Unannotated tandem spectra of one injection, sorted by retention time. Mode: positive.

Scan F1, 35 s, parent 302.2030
peak_mz | Relative
72.0798 | 12.6
81.0747 | 31.7
82.0771 | 19.5
84.0840 | 82.0
86.1027 | 22.8
95.0880 | 20.0
99.9873 | 16.4
102.0975 | 100.0
103.0599 | 15.1
108.0901 | 22.8
110.0758 | 70.0
110.0921 | 12.6
112.1015 | 14.4
120.0855 | 29.7
121.0806 | 27.1
123.1240 | 49.4
124.1044 | 21.7
134.9939 | 17.1
135.0928 | 14.9
138.0717 | 13.7
139.0863 | 18.6
158.1001 | 14.2
174.1094 | 13.7
179.1321 | 14.2
185.1006 | 14.2
209.8803 | 58.3
213.1361 | 26.4
227.9012 | 16.2

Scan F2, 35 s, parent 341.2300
peak_mz | Relative
70.0700 | 58.7
84.0497 | 11.3
84.0857 | 100.0
86.1030 | 15.7
105.0665 | 11.7
110.0772 | 26.6
111.0957 | 15.7
127.0830 | 15.4
127.0893 | 8.9
127.0957 | 18.6
129.1095 | 29.9
130.0916 | 40.0
131.0773 | 14.8
133.0803 | 9.1
134.0704 | 16.5
135.0997 | 9.0
141.1072 | 13.0
147.1168 | 31.2
159.1048 | 9.1
163.1037 | 11.3
163.1293 | 26.9
178.1382 | 11.9
195.1165 | 9.3
196.1098 | 13.9
199.0881 | 9.6
211.1259 | 14.0
227.0744 | 17.0
254.1864 | 18.3

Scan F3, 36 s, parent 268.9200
peak_mz | Relative
79.0579 | 12.0
83.0681 | 14.3
84.0863 | 34.7
93.0517 | 25.1
96.0686 | 11.0
97.0833 | 19.8
103.0573 | 20.0
110.0763 | 100.0
111.0779 | 11.8
111.1006 | 15.9
116.0605 | 33.3
122.0931 | 13.6
123.0938 | 38.8
128.0651 | 13.7
130.0680 | 17.1
134.1021 | 10.4
137.0747 | 17.1
138.1268 | 29.7
139.0939 | 27.3
139.1295 | 34.7
148.1102 | 15.7
153.1106 | 11.9
161.1126 | 11.0
162.1223 | 22.4
165.1069 | 15.5
175.1367 | 14.3
193.1044 | 10.4
208.1127 | 11.6

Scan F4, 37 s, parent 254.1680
peak_mz | Relative
98.0646 | 19.2
122.1007 | 13.8
125.0757 | 67.1
126.0786 | 3.9
150.0973 | 2.5
153.0718 | 2.1
154.0783 | 8.2
167.1234 | 67.6
168.1271 | 4.9
194.1353 | 2.8
195.1194 | 100.0
196.1227 | 10.8

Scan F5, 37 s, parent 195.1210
peak_mz | Relative
67.0468 | 19.5
70.0700 | 100.0
91.0583 | 13.5
95.0625 | 22.1
96.0735 | 15.1
98.0639 | 56.5
99.0702 | 37.2
103.0561 | 8.9
107.0668 | 18.2
108.0846 | 8.9
109.0808 | 28.8
110.0930 | 9.4
121.0833 | 26.7
122.1004 | 34.9
123.1044 | 7.3
125.0752 | 71.1
133.0786 | 9.4
133.0931 | 7.2
135.0942 | 18.5
136.1076 | 22.1
137.1109 | 24.5
138.0892 | 8.3
149.1129 | 29.1
153.0744 | 11.9
154.0779 | 18.3
167.1228 | 26.1
183.0809 | 8.1
195.1171 | 16.9

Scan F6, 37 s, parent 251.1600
peak_mz | Relative
70.0690 | 19.6
81.0483 | 4.3
82.0565 | 4.0
83.0643 | 9.5
93.0493 | 9.0
95.0646 | 3.3
97.0800 | 4.4
98.0642 | 66.1
99.0705 | 2.3
110.0757 | 42.3
122.1007 | 13.2
125.0757 | 77.3
154.0788 | 7.3
167.1243 | 60.6
178.1393 | 3.3
194.1369 | 3.9
195.1195 | 100.0
196.1218 | 4.3

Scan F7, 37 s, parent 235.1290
peak_mz | Relative
70.0694 | 8.3
81.0486 | 12.0
82.0563 | 13.4
83.0643 | 22.3
93.0491 | 26.9
110.0759 | 100.0
111.0777 | 4.3
121.0445 | 2.5
121.0821 | 2.2
154.0794 | 2.3
162.1086 | 6.3
235.1270 | 3.3

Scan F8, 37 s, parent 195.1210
peak_mz | Relative
70.0687 | 100.0
80.0520 | 49.6
82.0698 | 17.7
83.0720 | 15.3
91.0588 | 15.9
94.0699 | 16.1
97.0816 | 20.2
98.0649 | 69.2
109.0796 | 64.0
121.0769 | 10.8
122.0898 | 16.4
122.1006 | 19.4
123.0951 | 32.0
125.0758 | 92.3
125.1110 | 14.9
126.0794 | 11.5
135.0926 | 19.1
136.1048 | 12.0
137.0733 | 11.5
137.1125 | 14.9
138.1337 | 9.9
149.1124 | 10.3
151.1254 | 10.3
153.0684 | 10.8
154.0768 | 15.7
166.0728 | 10.8
167.1251 | 39.3
168.0749 | 11.5

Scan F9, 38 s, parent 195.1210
peak_mz | Relative
70.0685 | 74.5
77.0468 | 10.7
80.0469 | 8.4
80.0541 | 20.1
81.0605 | 20.3
82.0593 | 11.3
84.0843 | 11.5
91.0592 | 53.0
92.0624 | 8.5
97.0792 | 8.9
98.0650 | 54.5
109.0672 | 9.2
109.0802 | 29.8
110.0841 | 14.3
122.1012 | 17.6
123.1006 | 26.9
125.0752 | 100.0
126.0796 | 17.9
133.0829 | 14.1
135.0947 | 9.8
137.0769 | 11.1
137.1118 | 16.1
149.1108 | 29.1
151.1294 | 10.0
160.0979 | 10.3
167.1180 | 8.7
177.1026 | 15.5
195.1191 | 21.9

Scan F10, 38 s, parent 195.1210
peak_mz | Relative
70.0692 | 59.3
71.0722 | 11.2
80.0534 | 21.5
81.0639 | 10.9
91.0582 | 80.9
93.0623 | 12.8
94.0716 | 19.3
97.0809 | 52.5
98.0645 | 100.0
99.0709 | 11.4
108.0724 | 12.3
109.0791 | 22.0
110.0659 | 11.2
110.0862 | 22.8
120.0846 | 24.1
121.0790 | 25.8
121.0889 | 11.4
122.0987 | 20.0
123.0958 | 25.1
124.0977 | 12.8
125.0754 | 59.3
135.0967 | 11.5
139.0591 | 14.5
147.0975 | 15.5
154.0737 | 19.6
165.0679 | 10.8
167.1209 | 36.5
183.0758 | 13.4

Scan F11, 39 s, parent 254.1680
peak_mz | Relative
70.0693 | 24.0
80.0542 | 3.4
97.0807 | 6.4
98.0643 | 70.3
99.0693 | 4.0
122.1007 | 16.2
125.0761 | 85.9
126.0809 | 4.2
154.0783 | 6.5
167.1243 | 67.6
168.1274 | 5.9
194.1359 | 2.8
195.1198 | 100.0
196.1228 | 9.2

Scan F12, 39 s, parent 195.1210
peak_mz | Relative
70.0697 | 85.2
80.0530 | 10.7
81.0474 | 15.2
82.0640 | 19.8
83.0726 | 11.0
91.0572 | 100.0
95.0519 | 20.9
95.0646 | 19.2
97.0818 | 17.9
98.0655 | 94.7
107.0697 | 15.4
109.0788 | 45.1
116.0576 | 17.1
121.0812 | 50.3
122.0881 | 13.8
122.1007 | 53.6
123.0960 | 24.6
125.0770 | 50.9
132.0703 | 13.7
135.1005 | 33.7
136.1066 | 10.7
149.1130 | 11.6
153.0705 | 15.8
154.0779 | 27.2
154.1362 | 12.6
163.1272 | 16.0
167.1191 | 19.0
195.1219 | 19.0

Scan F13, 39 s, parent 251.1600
peak_mz | Relative
70.0689 | 18.1
81.0481 | 7.3
82.0569 | 7.2
83.0646 | 13.3
93.0495 | 16.3
95.0645 | 6.0
97.0803 | 4.8
98.0643 | 60.3
99.0696 | 3.0
110.0758 | 59.7
111.0768 | 2.8
122.1014 | 13.3
125.0756 | 74.7
150.0977 | 2.1
154.0785 | 7.3
167.1243 | 60.2
178.1393 | 6.1
194.1350 | 3.2
195.1199 | 100.0
196.1207 | 3.1

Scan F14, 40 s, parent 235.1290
peak_mz | Relative
70.0688 | 7.3
81.0492 | 12.5
82.0567 | 15.8
83.0642 | 21.4
93.0489 | 25.0
95.0655 | 2.0
110.0757 | 100.0
111.0786 | 3.9
121.0440 | 2.5
121.0798 | 2.6
154.0776 | 2.3
162.1079 | 7.4
235.1256 | 2.2

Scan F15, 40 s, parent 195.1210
peak_mz | Relative
69.0688 | 11.9
70.0688 | 52.3
80.0555 | 14.1
82.0696 | 21.6
84.0845 | 9.8
91.0592 | 92.7
95.0929 | 11.4
97.0742 | 14.1
97.0839 | 46.6
98.0628 | 69.6
106.0715 | 10.8
108.0725 | 19.9
110.0812 | 10.0
120.0811 | 31.6
121.0817 | 22.8
122.1004 | 66.3
123.0984 | 17.0
125.0750 | 100.0
132.0778 | 11.4
135.1020 | 13.4
137.0699 | 30.4
137.1081 | 43.2
143.0646 | 16.7
153.0747 | 17.2
155.0850 | 10.0
167.1247 | 60.5
182.0937 | 11.0
195.1207 | 17.9

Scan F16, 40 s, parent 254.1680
peak_mz | Relative
70.0691 | 20.1
71.0715 | 2.4
80.0549 | 3.5
97.0801 | 7.2
98.0642 | 68.0
99.0689 | 4.6
122.1008 | 15.6
123.0977 | 2.3
125.0757 | 85.2
126.0797 | 6.2
154.0793 | 5.7
167.1240 | 67.3
168.1282 | 3.8
194.1354 | 3.1
195.1196 | 100.0
196.1234 | 12.4

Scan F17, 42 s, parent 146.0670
peak_mz | Relative
51.0263 | 3.3
77.0422 | 5.5
78.0446 | 2.9
89.0433 | 17.4
90.0512 | 9.9
91.0584 | 100.0
92.0636 | 3.9
103.0581 | 5.6
104.0636 | 3.3
108.0455 | 4.9
115.0570 | 3.0
116.0599 | 8.1
117.0614 | 51.1
118.0697 | 29.0
122.0933 | 2.1
128.0488 | 2.8
133.0578 | 2.5
144.0790 | 5.5

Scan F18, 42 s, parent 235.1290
peak_mz | Relative
70.0686 | 9.0
81.0490 | 12.9
82.0564 | 13.3
83.0643 | 21.4
93.0488 | 26.8
95.0643 | 3.0
110.0760 | 100.0
111.0777 | 5.1
121.0434 | 4.1
121.0810 | 2.9
128.0546 | 2.1
137.0756 | 2.0
146.0643 | 2.6
162.1088 | 4.7
235.1263 | 2.4

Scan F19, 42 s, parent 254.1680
peak_mz | Relative
70.0689 | 25.4
80.0534 | 2.3
97.0796 | 6.7
98.0642 | 57.1
99.0683 | 7.5
108.0846 | 2.3
122.1004 | 11.5
123.1004 | 3.3
125.0756 | 73.0
126.0787 | 6.3
154.0796 | 5.2
167.1237 | 54.4
168.1260 | 5.5
195.1195 | 100.0
196.1207 | 10.7

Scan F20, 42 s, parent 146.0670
peak_mz | Relative
65.0419 | 3.7
77.0432 | 13.7
78.0463 | 9.2
89.0424 | 12.6
90.0493 | 14.4
91.0579 | 100.0
92.0618 | 9.2
101.0429 | 2.7
103.0578 | 5.5
104.0655 | 4.2
108.0521 | 5.4
116.0648 | 5.0
117.0617 | 32.9
118.0690 | 26.6
119.0731 | 2.4
128.0539 | 4.2

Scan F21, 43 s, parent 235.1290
peak_mz | Relative
70.0690 | 5.8
81.0488 | 10.5
82.0567 | 12.9
83.0640 | 19.7
93.0493 | 23.6
95.0641 | 3.2
110.0757 | 100.0
111.0779 | 4.1
121.0445 | 2.9
121.0818 | 2.5
146.0646 | 2.0
162.1077 | 7.2

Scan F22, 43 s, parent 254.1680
peak_mz | Relative
70.0690 | 21.1
80.0523 | 4.9
82.0692 | 3.5
97.0797 | 5.1
98.0643 | 55.6
99.0689 | 4.4
122.1018 | 11.5
123.0988 | 3.7
125.0762 | 69.1
126.0789 | 4.5
150.0986 | 2.5
154.0795 | 5.4
167.1241 | 50.4
168.1211 | 4.8
194.1334 | 2.1
195.1193 | 100.0
196.1229 | 12.0

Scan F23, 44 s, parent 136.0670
peak_mz | Relative
65.0171 | 3.9
67.0335 | 2.9
91.0585 | 5.4
92.0283 | 42.4
93.0321 | 2.1
93.0490 | 7.5
94.0442 | 8.1
109.0546 | 3.6
119.0401 | 100.0
120.0422 | 5.4
136.0672 | 16.6

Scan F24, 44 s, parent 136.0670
peak_mz | Relative
65.0167 | 2.4
67.0328 | 2.2
82.0429 | 2.1
91.0582 | 4.6
92.0287 | 40.1
93.0490 | 9.2
94.0451 | 8.0
107.0535 | 2.2
119.0402 | 100.0
120.0417 | 4.3
136.0674 | 13.9

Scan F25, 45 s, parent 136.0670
peak_mz | Relative
65.0160 | 4.1
65.0426 | 2.4
67.0345 | 2.7
77.0427 | 4.5
91.0580 | 22.5
92.0280 | 32.8
92.0606 | 2.5
93.0487 | 9.7
94.0440 | 6.0
107.0538 | 3.3
110.0407 | 3.1
119.0403 | 100.0
120.0424 | 5.7
121.0444 | 2.1
136.0668 | 12.5

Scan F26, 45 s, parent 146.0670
peak_mz | Relative
65.0416 | 8.1
77.0420 | 16.7
78.0450 | 8.8
89.0419 | 15.9
90.0490 | 10.4
91.0585 | 100.0
92.0615 | 6.7
103.0578 | 6.4
104.0605 | 3.9
116.0626 | 4.1
117.0628 | 28.7
118.0694 | 21.4
119.0516 | 2.5
119.0722 | 2.6

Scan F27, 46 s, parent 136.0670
peak_mz | Relative
65.0166 | 2.0
65.0433 | 3.9
67.0349 | 4.4
77.0426 | 3.8
82.0453 | 3.3
91.0586 | 28.4
92.0289 | 47.6
92.0622 | 2.7
93.0313 | 2.9
93.0494 | 11.3
94.0445 | 11.0
107.0541 | 7.5
109.0562 | 5.1
119.0400 | 100.0
120.0440 | 5.9
121.0424 | 2.5
136.0679 | 10.2

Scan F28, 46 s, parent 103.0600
peak_mz | Relative
73.0137 | 4.1
74.0191 | 11.6
75.0260 | 2.9
76.0357 | 6.8
77.0424 | 100.0
77.1095 | 2.3
78.0463 | 10.0
85.0118 | 10.1
86.0246 | 3.2
101.0415 | 5.6
103.0569 | 15.2

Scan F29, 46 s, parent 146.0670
peak_mz | Relative
65.0422 | 4.4
77.0428 | 14.9
78.0455 | 6.5
89.0438 | 15.8
90.0492 | 11.3
91.0582 | 100.0
92.0627 | 7.7
103.0575 | 5.3
104.0609 | 4.6
116.0609 | 3.8
117.0613 | 25.4
118.0697 | 16.8
128.0552 | 3.7

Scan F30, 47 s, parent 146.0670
peak_mz | Relative
65.0432 | 5.3
77.0423 | 14.8
78.0457 | 8.2
89.0430 | 17.2
90.0500 | 8.5
91.0584 | 100.0
91.1179 | 2.1
92.0614 | 6.5
101.0439 | 2.2
103.0584 | 5.5
104.0604 | 5.9
116.0598 | 4.8
117.0621 | 28.3
118.0697 | 15.7
144.0804 | 4.3

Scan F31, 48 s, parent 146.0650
peak_mz | Relative
65.0412 | 3.7
77.0426 | 16.8
78.0463 | 8.9
89.0426 | 15.9
90.0489 | 8.5
91.0581 | 100.0
92.0612 | 7.4
103.0576 | 3.0
104.0621 | 5.4
116.0602 | 5.0
117.0620 | 33.9
118.0680 | 18.0
128.0560 | 2.5
144.0810 | 2.6
146.0648 | 2.0

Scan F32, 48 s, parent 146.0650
peak_mz | Relative
65.0430 | 5.9
77.0428 | 18.4
78.0459 | 8.2
89.0418 | 16.0
90.0488 | 11.8
91.0585 | 100.0
92.0624 | 8.7
93.0720 | 2.2
103.0575 | 5.3
104.0623 | 6.2
116.0612 | 5.3
117.0619 | 31.4
118.0699 | 22.5
144.0835 | 3.1

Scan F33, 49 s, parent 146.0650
peak_mz | Relative
65.0427 | 3.8
77.0424 | 19.8
78.0460 | 14.2
89.0421 | 11.0
90.0499 | 12.3
91.0582 | 100.0
92.0624 | 4.8
103.0579 | 4.6
104.0615 | 6.9
116.0612 | 8.5
117.0626 | 33.8
118.0686 | 13.8
144.0826 | 3.4

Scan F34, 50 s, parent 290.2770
peak_mz | Relative
74.0645 | 2.8
77.0385 | 4.8
84.0477 | 2.6
88.0800 | 100.0
89.0820 | 3.6
91.0584 | 3.7
92.0533 | 3.8
95.0694 | 5.8
103.0592 | 4.5
107.0546 | 5.7
109.0795 | 2.2
112.0381 | 2.6
118.0904 | 12.6
119.0563 | 3.4
120.0879 | 3.7
123.0959 | 4.3
130.0697 | 12.4
132.0485 | 3.5
136.0858 | 4.3
141.1106 | 2.1
158.0649 | 2.2
159.0709 | 2.0
242.2566 | 82.4
243.2592 | 11.9
272.2603 | 2.2

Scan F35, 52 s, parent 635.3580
peak_mz | Relative
70.0688 | 17.2
86.1005 | 7.0
98.0648 | 4.2
126.0596 | 6.6
181.1037 | 3.6
183.1560 | 3.9
195.1175 | 3.4
199.1130 | 4.6
207.1027 | 2.3
209.1013 | 3.4
217.1260 | 100.0
218.1291 | 7.8
296.1698 | 5.8
314.1797 | 46.7
315.1853 | 5.4

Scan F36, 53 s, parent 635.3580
peak_mz | Relative
70.0688 | 19.0
86.0998 | 8.9
98.0655 | 4.5
126.0607 | 5.0
167.1234 | 2.9
181.1021 | 4.7
183.1574 | 2.3
195.1204 | 6.2
199.1149 | 7.5
209.1004 | 3.1
213.1311 | 2.1
217.1257 | 100.0
218.1287 | 7.5
294.1886 | 2.3
296.1707 | 4.5
314.1802 | 57.1
315.1859 | 6.7

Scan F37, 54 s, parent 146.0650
peak_mz | Relative
65.0418 | 4.9
77.0427 | 30.9
78.0463 | 13.5
79.0536 | 2.3
89.0428 | 10.2
90.0482 | 12.7
91.0581 | 100.0
92.0603 | 5.4
101.0418 | 2.7
103.0569 | 5.9
104.0588 | 6.6
116.0604 | 6.4
117.0620 | 30.1
118.0696 | 18.8
119.0771 | 2.4
128.0528 | 6.0
146.0643 | 18.1

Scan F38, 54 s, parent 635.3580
peak_mz | Relative
70.0692 | 15.5
86.1006 | 7.1
98.0665 | 2.4
126.0601 | 4.9
167.1227 | 3.1
181.1040 | 5.2
183.1546 | 2.7
195.1200 | 2.1
199.1142 | 5.3
209.0973 | 2.8
217.1258 | 100.0
218.1281 | 8.9
296.1703 | 7.6
314.1816 | 44.8
315.1831 | 4.4

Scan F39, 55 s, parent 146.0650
peak_mz | Relative
65.0424 | 3.8
75.0278 | 2.8
77.0424 | 51.1
78.0453 | 14.1
89.0426 | 15.3
90.0496 | 11.9
91.0583 | 100.0
92.0614 | 12.7
102.0499 | 3.3
103.0562 | 6.9
104.0598 | 10.1
116.0618 | 5.9
117.0618 | 34.5
118.0700 | 19.9
118.0892 | 3.3
128.0551 | 9.9
131.0683 | 2.9
144.0795 | 3.3
146.0648 | 24.3

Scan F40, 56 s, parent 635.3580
peak_mz | Relative
70.0687 | 17.1
86.1002 | 9.2
98.0645 | 4.9
126.0597 | 6.9
167.1210 | 2.3
181.1047 | 3.2
183.1555 | 4.8
195.1206 | 4.8
199.1154 | 3.3
217.1254 | 100.0
218.1290 | 5.4
296.1675 | 3.1
314.1810 | 56.6
315.1820 | 8.8

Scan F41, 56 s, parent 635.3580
peak_mz | Relative
70.0688 | 15.8
86.1000 | 7.9
98.0656 | 3.5
126.0602 | 5.0
181.1041 | 4.2
183.1555 | 5.4
195.1213 | 3.0
199.1136 | 6.6
213.1333 | 2.5
217.1256 | 100.0
218.1283 | 8.7
296.1713 | 5.0
314.1805 | 58.3
315.1817 | 5.3

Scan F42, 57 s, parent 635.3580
peak_mz | Relative
70.0687 | 19.5
86.1012 | 9.7
98.0632 | 5.6
126.0598 | 5.6
167.1218 | 3.3
181.1037 | 4.7
183.1535 | 4.6
195.1177 | 2.5
199.1133 | 6.6
209.0981 | 3.0
217.1256 | 100.0
218.1291 | 5.6
296.1721 | 5.4
314.1804 | 45.9
315.1817 | 3.9

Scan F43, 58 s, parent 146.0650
peak_mz | Relative
65.0430 | 9.9
77.0431 | 49.2
78.0469 | 10.5
89.0429 | 17.7
90.0509 | 10.0
91.0583 | 100.0
92.0604 | 16.7
93.0753 | 2.6
101.0423 | 3.0
103.0580 | 11.5
104.0590 | 5.2
116.0628 | 3.4
117.0617 | 40.5
118.0687 | 20.8
128.0553 | 10.3
144.0842 | 3.4
146.0652 | 30.8

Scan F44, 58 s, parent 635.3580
peak_mz | Relative
70.0691 | 16.5
86.1012 | 5.4
98.0646 | 3.8
126.0605 | 6.5
136.0795 | 3.2
181.1016 | 4.1
183.1555 | 3.4
184.2113 | 4.0
195.1178 | 3.8
199.1173 | 5.0
217.1259 | 100.0
218.1279 | 9.3
296.1725 | 3.7
314.1811 | 45.8
315.1852 | 5.8

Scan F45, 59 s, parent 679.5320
peak_mz | Relative
100.1165 | 40.6
111.0487 | 4.5
128.0753 | 3.2
139.0911 | 5.9
140.0759 | 2.6
182.1605 | 29.4
183.1616 | 2.9
209.1718 | 82.1
210.1575 | 100.0
211.1599 | 8.0
226.1993 | 10.2
227.1831 | 6.0
228.1665 | 6.6
309.2639 | 6.7
326.2889 | 19.3
327.2910 | 3.0
336.2382 | 23.0
337.2289 | 8.3
343.3171 | 6.2
435.3446 | 14.9
436.3353 | 9.8
452.3712 | 15.1
453.3634 | 10.1
552.4651 | 9.6
562.4160 | 3.1
661.5186 | 17.1
662.5211 | 8.0
679.5292 | 98.8

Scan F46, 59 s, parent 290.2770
peak_mz | Relative
74.0635 | 3.4
88.0797 | 100.0
89.0832 | 3.1
118.0909 | 14.4
242.2555 | 71.2
243.2588 | 13.5

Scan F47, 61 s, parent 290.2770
peak_mz | Relative
74.0637 | 3.4
88.0798 | 100.0
89.0831 | 3.4
118.0907 | 12.5
242.2558 | 67.5
243.2591 | 12.2
290.2782 | 2.5

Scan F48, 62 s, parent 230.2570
peak_mz | Relative
70.0669 | 17.7
71.0689 | 21.1
84.0480 | 61.8
85.1092 | 15.7
91.0564 | 34.8
96.0816 | 18.0
103.0596 | 18.3
111.0597 | 27.0
115.0598 | 87.6
116.0567 | 19.4
118.0717 | 30.3
121.0921 | 18.8
125.0767 | 100.0
126.0778 | 39.6
130.0722 | 27.8
136.0792 | 31.7
137.0727 | 38.8
143.0813 | 27.5
145.0794 | 24.2
154.1131 | 17.1
156.0843 | 32.6
159.0952 | 22.7
176.1269 | 24.2
181.0962 | 50.6
182.1098 | 21.9
186.0993 | 29.2
212.2437 | 24.7
230.2536 | 21.6

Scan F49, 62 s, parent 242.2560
peak_mz | Relative
70.0687 | 29.3
77.0419 | 9.1
79.0563 | 8.0
82.0685 | 4.3
84.0487 | 8.7
86.1009 | 9.5
88.0811 | 19.1
91.0575 | 18.3
93.0756 | 5.6
97.0431 | 3.9
97.0813 | 10.0
98.0497 | 3.3
98.0648 | 26.3
103.0584 | 48.2
105.0716 | 5.2
112.0332 | 4.0
112.0791 | 3.7
120.0853 | 100.0
121.0889 | 3.5
125.0784 | 5.3
130.0706 | 5.4
131.0542 | 5.1
137.0766 | 11.5
147.0895 | 3.0
153.0710 | 19.2
154.0789 | 54.5
155.0792 | 9.0
172.1180 | 7.9

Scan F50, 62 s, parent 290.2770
peak_mz | Relative
74.0636 | 2.7
88.0797 | 100.0
89.0832 | 4.0
118.0907 | 13.3
242.2557 | 69.3
243.2595 | 13.8

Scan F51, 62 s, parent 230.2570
peak_mz | Relative
70.0689 | 13.8
71.0712 | 10.8
77.0407 | 18.6
77.0482 | 15.6
91.0560 | 23.6
94.0746 | 12.6
104.0545 | 11.2
107.0527 | 14.0
115.0625 | 12.0
125.0729 | 100.0
127.0582 | 24.6
128.0676 | 28.2
130.0687 | 22.8
142.0694 | 10.8
143.0742 | 32.2
144.0700 | 36.7
156.0818 | 14.9
157.0894 | 12.0
170.0664 | 11.0
171.0805 | 13.6
181.1065 | 27.0
182.1057 | 17.4
185.1087 | 13.8
188.1062 | 13.1
203.0970 | 15.2
212.2428 | 28.0
215.0939 | 17.2
230.2564 | 55.6
